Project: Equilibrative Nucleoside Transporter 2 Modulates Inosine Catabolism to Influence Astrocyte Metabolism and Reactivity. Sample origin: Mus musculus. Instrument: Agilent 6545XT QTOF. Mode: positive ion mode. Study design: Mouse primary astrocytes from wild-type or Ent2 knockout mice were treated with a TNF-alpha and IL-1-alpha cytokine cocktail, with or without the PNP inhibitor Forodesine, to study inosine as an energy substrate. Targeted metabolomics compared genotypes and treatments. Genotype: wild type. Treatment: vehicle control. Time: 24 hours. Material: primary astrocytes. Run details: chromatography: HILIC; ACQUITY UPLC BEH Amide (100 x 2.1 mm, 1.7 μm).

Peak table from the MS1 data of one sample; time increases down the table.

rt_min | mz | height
3.18 | 82.065 | 1.0e3
3.18 | 81.070 | 6.2e2
3.18 | 99.044 | 3.3e2
3.18 | 237.196 | 3.2e2
3.18 | 183.105 | 2.9e2
3.19 | 211.069 | 8.6e2
3.19 | 103.086 | 8.0e2
3.19 | 195.138 | 4.2e2
3.19 | 147.077 | 3.6e2
3.19 | 239.223 | 3.6e2
3.19 | 234.917 | 3.2e2
3.20 | 194.117 | 1.0e3
3.20 | 157.169 | 7.9e2
3.20 | 95.086 | 4.8e2
3.20 | 79.054 | 3.7e2
3.20 | 153.091 | 3.6e2
3.20 | 101.060 | 3.5e2
3.20 | 447.344 | 2.4e2
3.21 | 123.081 | 8.3e2
3.21 | 222.113 | 8.1e2
3.21 | 335.106 | 7.7e2
3.21 | 236.149 | 7.3e2
3.21 | 202.180 | 6.1e2
3.21 | 268.090 | 5.2e2
3.21 | 153.138 | 5.0e2
3.21 | 152.070 | 4.8e2
3.21 | 125.071 | 4.5e2
3.21 | 399.347 | 4.3e2
3.21 | 421.328 | 3.9e2
3.21 | 251.982 | 2.4e2
3.22 | 187.108 | 8.6e2
3.22 | 100.040 | 5.1e2
3.22 | 122.096 | 5.0e2
3.22 | 128.071 | 4.5e2
3.22 | 113.060 | 4.4e2
3.22 | 199.194 | 4.0e2
3.23 | 214.154 | 7.2e2
3.23 | 246.108 | 6.9e2
3.23 | 77.038 | 4.8e2
3.23 | 124.086 | 3.9e2
3.23 | 427.377 | 3.4e2
3.23 | 195.122 | 3.3e2
3.23 | 169.097 | 5.7e2
3.23 | 184.180 | 4.3e2
3.24 | 354.779 | 8.5e2
3.24 | 172.181 | 8.0e2
3.24 | 162.899 | 4.1e2
3.25 | 298.813 | 1.1e3
3.26 | 372.751 | 1.3e3
3.27 | 180.872 | 1.2e3
3.27 | 414.762 | 7.8e2
3.28 | 528.769 | 9.5e2
3.28 | 610.713 | 9.1e2
3.28 | 316.919 | 8.1e2
3.28 | 512.737 | 7.4e2
3.28 | 430.792 | 5.7e2
3.28 | 218.943 | 4.8e2
3.28 | 706.693 | 1.3e3
3.28 | 624.747 | 1.2e3
3.28 | 708.689 | 1.2e3
3.28 | 902.645 | 8.3e2
3.28 | 292.881 | 7.6e2
3.28 | 756.680 | 6.7e2
3.28 | 722.725 | 6.1e2
3.28 | 626.745 | 5.7e2
3.28 | 724.722 | 4.5e2
3.28 | 388.860 | 4.2e2
3.29 | 804.670 | 1.3e3
3.29 | 904.641 | 1.2e3
3.29 | 768.729 | 9.0e2
3.29 | 488.835 | 8.0e2
3.29 | 586.811 | 7.1e2
3.29 | 1002.618 | 6.8e2
3.29 | 1000.623 | 6.0e2
3.29 | 834.688 | 5.3e2
3.29 | 572.778 | 5.2e2
3.29 | 953.631 | 5.2e2
3.29 | 736.712 | 4.2e2
3.29 | 194.905 | 3.8e2
3.29 | 1051.607 | 3.3e2
3.29 | 474.802 | 2.9e2
3.30 | 1100.595 | 1.2e3
3.30 | 964.681 | 1.2e3
3.30 | 670.753 | 8.9e2
3.30 | 785.701 | 7.7e2
3.30 | 1098.601 | 7.2e2
3.30 | 932.667 | 6.4e2
3.30 | 883.678 | 6.2e2
3.30 | 952.631 | 5.3e2
3.30 | 1061.663 | 5.3e2
3.30 | 981.653 | 4.7e2
3.30 | 784.702 | 4.5e2
3.30 | 882.679 | 4.3e2
3.30 | 833.691 | 4.1e2
3.30 | 933.165 | 3.5e2
3.31 | 866.707 | 7.8e2
3.31 | 140.937 | 5.5e2
3.31 | 982.654 | 4.8e2
3.31 | 1198.572 | 4.1e2
3.32 | 238.913 | 7.3e2
3.32 | 1062.658 | 6.8e2
3.32 | 912.699 | 5.8e2
3.32 | 814.722 | 4.5e2
3.32 | 1109.651 | 3.1e2
3.32 | 1128.618 | 3.0e2
3.32 | 1079.631 | 2.9e2
3.32 | 1178.608 | 2.8e2
3.33 | 1254.618 | 5.5e2
3.33 | 434.867 | 4.9e2
3.33 | 1010.676 | 4.8e2
3.33 | 911.700 | 4.1e2
3.33 | 1030.644 | 3.6e2
3.33 | 1258.612 | 3.1e2
3.33 | 632.819 | 3.5e2
3.33 | 813.722 | 3.4e2
3.34 | 823.779 | 1.1e3
3.34 | 728.797 | 9.9e2
3.34 | 1256.615 | 8.2e2
3.35 | 531.848 | 1.1e3
3.35 | 1108.651 | 3.4e2
3.37 | 237.918 | 4.7e2
3.37 | 1119.705 | 4.7e2
3.37 | 1452.569 | 4.3e2
3.38 | 335.895 | 9.7e2
3.38 | 631.822 | 3.6e2
3.39 | 1118.705 | 1.3e3
3.40 | 1120.703 | 4.7e2
3.41 | 924.750 | 9.4e2
3.41 | 1187.661 | 2.9e2
3.43 | 1021.729 | 4.5e2
3.44 | 1116.706 | 1.1e3
3.44 | 1019.731 | 6.1e2
3.45 | 1022.726 | 6.4e2
3.45 | 1214.682 | 5.9e2
3.49 | 1412.634 | 3.1e2
3.50 | 1167.691 | 3.7e2
3.51 | 1216.681 | 7.9e2
3.53 | 1117.706 | 5.6e2
3.54 | 1166.692 | 3.4e2
3.56 | 1217.681 | 2.9e2
3.60 | 1314.657 | 2.9e2
3.62 | 1215.682 | 4.2e2
3.64 | 140.937 | 2.8e2
3.68 | 808.802 | 1.0e3
3.68 | 1002.756 | 7.2e2
3.69 | 710.824 | 9.1e2
3.69 | 906.778 | 7.3e2
3.69 | 1004.754 | 5.9e2
3.69 | 1100.731 | 4.3e2
3.69 | 1102.731 | 4.0e2
3.70 | 904.779 | 9.3e2
3.71 | 416.894 | 1.3e3
3.71 | 888.805 | 7.4e2
3.71 | 986.781 | 6.4e2
3.71 | 988.781 | 5.0e2
3.71 | 890.803 | 4.8e2
3.72 | 220.941 | 1.3e3
3.72 | 596.874 | 1.2e3
3.73 | 972.941 | 1.2e3
3.73 | 1038.971 | 9.3e2
3.73 | 1136.946 | 6.1e2
3.74 | 1202.974 | 5.0e2
3.74 | 859.993 | 4.5e2
3.75 | 1104.999 | 1.0e3
3.77 | 1089.025 | 1.3e3
3.77 | 1171.027 | 1.0e3
3.77 | 1187.003 | 6.7e2
3.78 | 974.008 | 4.9e2
3.78 | 966.021 | 4.6e2
3.78 | 933.007 | 3.5e2
3.78 | 1194.988 | 2.8e2
3.78 | 1022.996 | 1.2e3
3.78 | 1030.982 | 4.3e2
3.78 | 1112.985 | 3.7e2
3.79 | 866.978 | 1.2e3
3.79 | 882.952 | 1.2e3
3.79 | 964.954 | 1.2e3
3.79 | 980.928 | 7.0e2
3.79 | 1046.957 | 6.6e2
3.80 | 734.920 | 1.3e3
3.80 | 644.931 | 1.3e3
3.80 | 808.936 | 1.1e3
3.80 | 898.926 | 1.1e3
3.80 | 816.922 | 1.1e3
3.80 | 890.939 | 9.3e2
3.80 | 824.910 | 8.0e2
3.80 | 906.912 | 7.5e2
3.80 | 374.962 | 7.1e2
3.80 | 203.970 | 3.9e2
3.81 | 480.925 | 1.3e3
3.81 | 668.891 | 9.7e2
3.81 | 578.902 | 9.5e2
3.81 | 742.907 | 9.5e2
3.81 | 660.905 | 8.5e2
3.81 | 750.894 | 8.1e2
3.81 | 390.936 | 7.5e2
3.81 | 676.879 | 7.4e2
3.81 | 758.881 | 7.0e2
3.81 | 832.896 | 6.7e2
3.81 | 766.868 | 6.3e2
3.81 | 512.930 | 5.4e2
3.81 | 242.961 | 4.9e2
3.81 | 310.933 | 4.4e2
3.81 | 250.950 | 3.8e2
3.82 | 586.889 | 1.2e3
3.82 | 234.917 | 1.1e3
3.82 | 496.899 | 1.1e3
3.82 | 398.922 | 9.9e2
3.82 | 594.876 | 9.8e2
3.82 | 512.873 | 9.2e2
3.82 | 220.941 | 7.0e2
3.82 | 430.928 | 6.8e2
3.82 | 692.853 | 6.1e2
3.82 | 326.905 | 5.6e2
3.82 | 684.865 | 5.5e2
3.82 | 406.909 | 5.4e2
3.82 | 528.904 | 5.3e2
3.82 | 774.854 | 5.3e2
3.82 | 602.863 | 5.2e2
3.82 | 318.918 | 4.5e2
3.83 | 504.886 | 8.6e2
3.83 | 414.897 | 8.5e2
3.83 | 610.849 | 6.2e2
3.83 | 470.863 | 5.2e2
3.83 | 544.879 | 4.6e2
3.83 | 708.826 | 4.6e2
3.83 | 544.822 | 4.1e2
3.83 | 364.899 | 3.8e2
3.83 | 422.883 | 3.5e2
3.83 | 552.865 | 3.2e2
3.83 | 146.926 | 1.3e3
3.83 | 340.881 | 1.1e3
3.83 | 430.870 | 9.5e2
3.83 | 528.847 | 6.9e2
3.83 | 266.922 | 6.5e2
3.83 | 446.902 | 5.7e2
3.83 | 626.823 | 4.6e2
3.83 | 520.861 | 3.9e2
3.83 | 258.935 | 3.6e2
3.83 | 618.837 | 2.9e2
3.84 | 282.896 | 7.2e2
3.84 | 462.876 | 6.0e2
3.84 | 96.928 | 5.5e2
3.84 | 388.860 | 4.9e2
3.84 | 568.839 | 3.1e2
3.84 | 560.852 | 3.0e2
3.85 | 348.868 | 1.3e3
3.85 | 364.842 | 1.2e3
3.85 | 250.891 | 9.4e2
3.85 | 446.845 | 6.9e2
3.85 | 84.964 | 6.0e2
3.85 | 375.098 | 4.7e2
3.85 | 462.818 | 4.3e2
3.85 | 486.837 | 4.1e2
3.85 | 502.811 | 3.8e2
3.85 | 274.910 | 3.6e2
3.85 | 372.887 | 3.5e2
3.85 | 552.808 | 3.3e2
3.85 | 478.850 | 3.3e2
3.85 | 366.840 | 3.1e2
3.85 | 478.792 | 3.1e2
3.85 | 454.831 | 2.8e2
3.86 | 380.816 | 7.2e2
3.86 | 404.834 | 5.4e2
3.86 | 356.855 | 4.2e2
3.87 | 266.865 | 1.2e3
3.87 | 306.857 | 1.1e3
3.87 | 290.883 | 6.1e2
3.87 | 420.808 | 3.9e2
3.87 | 470.806 | 3.9e2
3.87 | 437.303 | 3.6e2
3.87 | 372.830 | 6.0e2
3.87 | 494.766 | 4.0e2
3.88 | 388.803 | 9.7e2
3.88 | 510.740 | 4.3e2
3.88 | 412.821 | 3.3e2
3.90 | 322.831 | 1.2e3
3.90 | 428.795 | 4.8e2
3.91 | 444.768 | 6.0e2
3.91 | 324.830 | 3.1e2
3.92 | 157.169 | 4.6e2
3.93 | 404.777 | 1.3e3
3.94 | 170.092 | 5.4e2
3.94 | 460.743 | 4.9e2
3.94 | 526.714 | 4.6e2
3.94 | 241.154 | 3.8e2
3.95 | 338.805 | 1.2e3
3.95 | 422.749 | 4.3e2
3.96 | 542.688 | 4.2e2
3.96 | 340.803 | 3.6e2
3.96 | 284.837 | 3.0e2
3.97 | 96.069 | 5.1e2
3.97 | 162.113 | 5.0e2
3.97 | 420.751 | 9.5e2
3.99 | 140.126 | 3.4e2
4.00 | 244.969 | 4.6e2
4.01 | 56.050 | 9.5e2
4.01 | 156.102 | 6.1e2
4.01 | 366.907 | 2.9e2
4.02 | 101.071 | 5.2e2
4.02 | 98.975 | 4.1e2
4.02 | 85.028 | 4.1e2
4.02 | 90.055 | 3.0e2
4.02 | 109.076 | 2.9e2
4.03 | 385.127 | 8.5e2
4.03 | 147.077 | 4.1e2
4.03 | 165.054 | 3.6e2
4.04 | 128.126 | 7.2e2
4.04 | 136.062 | 4.2e2
4.04 | 70.066 | 3.3e2
4.04 | 104.071 | 3.0e2
4.07 | 300.811 | 3.7e2
4.10 | 101.060 | 7.6e2
4.11 | 399.043 | 1.0e3
4.11 | 441.089 | 6.6e2
4.11 | 258.974 | 3.2e2
4.12 | 322.062 | 1.2e3
4.12 | 240.099 | 7.6e2
4.12 | 80.974 | 6.8e2
4.12 | 262.103 | 5.5e2
4.12 | 252.904 | 5.1e2
4.12 | 71.073 | 4.0e2
4.12 | 62.964 | 3.2e2
4.12 | 199.036 | 1.3e3
4.12 | 230.922 | 1.2e3
4.12 | 426.112 | 1.1e3
4.12 | 214.948 | 1.0e3
4.12 | 403.134 | 1.0e3
4.12 | 810.269 | 6.3e2
4.12 | 306.088 | 5.0e2
4.12 | 268.878 | 3.5e2
4.12 | 321.066 | 3.4e2
4.12 | 561.153 | 3.3e2
4.13 | 336.087 | 1.0e3
4.13 | 286.212 | 3.9e2
4.13 | 522.201 | 3.8e2
4.14 | 344.073 | 2.7e2
4.17 | 356.777 | 2.9e2
4.17 | 121.064 | 4.4e2
4.18 | 91.054 | 3.2e2
4.18 | 184.180 | 2.7e2
4.19 | 276.191 | 7.8e2
4.19 | 102.091 | 4.2e2
4.19 | 170.092 | 2.7e2
4.20 | 244.901 | 4.3e2
4.20 | 100.075 | 4.2e2
4.21 | 228.927 | 5.0e2
4.21 | 162.113 | 3.5e2
4.22 | 429.239 | 2.9e2
4.22 | 437.302 | 4.5e2
4.23 | 370.215 | 6.4e2
4.23 | 55.054 | 6.2e2
4.23 | 269.233 | 4.7e2
4.23 | 199.199 | 4.1e2
4.23 | 95.086 | 3.1e2
4.24 | 261.053 | 5.5e2
4.24 | 186.197 | 4.6e2
4.25 | 157.169 | 3.8e2
4.26 | 124.087 | 7.9e2
4.27 | 538.108 | 1.0e3
4.27 | 96.080 | 8.1e2
4.27 | 291.974 | 6.5e2
4.27 | 223.977 | 3.2e2
4.27 | 95.060 | 5.6e2
4.27 | 201.102 | 3.5e2
4.27 | 122.097 | 3.5e2
4.28 | 172.181 | 1.1e3
4.28 | 169.133 | 2.6e2
4.29 | 213.207 | 3.8e2
4.29 | 79.054 | 3.0e2
4.30 | 200.095 | 3.4e2
4.30 | 356.777 | 3.3e2
4.30 | 210.196 | 3.2e2
4.31 | 422.749 | 3.2e2
4.32 | 314.786 | 5.0e2
4.32 | 370.752 | 4.4e2
4.32 | 103.955 | 3.5e2
4.32 | 298.813 | 1.1e3
4.32 | 405.208 | 9.8e2
4.32 | 111.078 | 3.3e2
4.32 | 170.093 | 3.2e2
4.33 | 354.779 | 7.8e2
4.33 | 476.716 | 3.4e2
4.34 | 73.085 | 8.2e2
4.34 | 460.743 | 3.1e2
4.35 | 436.724 | 6.8e2
4.36 | 88.076 | 4.1e2
4.36 | 266.865 | 3.3e2
4.37 | 85.028 | 4.3e2
4.37 | 588.189 | 3.9e2
4.37 | 79.054 | 3.3e2
4.38 | 99.099 | 6.2e2
4.39 | 365.106 | 4.5e2
4.41 | 140.126 | 3.8e2
4.41 | 165.054 | 3.6e2
4.41 | 300.812 | 3.3e2
4.42 | 125.071 | 3.3e2
4.42 | 199.199 | 2.6e2
4.42 | 82.065 | 1.1e3
4.43 | 143.154 | 6.5e2
